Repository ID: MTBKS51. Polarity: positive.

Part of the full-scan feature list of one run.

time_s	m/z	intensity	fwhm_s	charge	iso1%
923	481.455	7.3e1	17	-	-
923	483.474	6.1e1	3	-	-
923	551.538	6.0e1	4	-	-
923	581.586	5.0e1	4	-	-
923	475.409	4.9e1	5	-	-
923	703.564	3.5e1	5	-	-
924	504.464	8.6e1	4	-	-
924	564.555	8.4e1	8	-	-
924	436.388	7.4e1	7	-	-
924	746.570	6.6e1	9	-	-
924	634.642	6.5e1	4	-	-
924	456.457	5.6e1	8	-	-
924	156.998	4.7e1	4	-	-
924	501.400	4.6e1	8	-	-
924	114.018	4.1e1	17	-	-
924	596.506	4.1e1	6	-	-
924	568.475	4.0e1	5	-	-
924	185.992	3.3e1	19	-	-
924	567.583	3.2e1	4	-	-
924	428.419	3.1e1	6	-	-
924	518.477	9.6e1	33	-	-
924	540.458	9.2e1	12	-	-
924	464.429	7.0e1	4	-	-
924	505.458	6.7e1	32	-	-
924	411.359	5.5e1	8	-	-
924	599.521	4.8e1	6	-	-
924	501.411	4.8e1	5	-	-
924	635.633	4.5e1	4	-	-
925	512.418	7.5e1	10	-	-
925	610.635	6.6e1	17	-	-
925	459.356	5.4e1	5	-	-
925	577.558	5.0e1	9	-	-
925	447.368	5.0e1	11	-	-
925	286.910	4.9e1	9	-	-
925	642.612	4.7e1	6	-	-
925	409.368	4.4e1	6	-	-
925	698.628	3.8e1	4	-	-
925	700.685	3.7e1	3	-	-
925	338.349	3.3e1	7	-	-
925	521.493	9.1e1	15	-	-
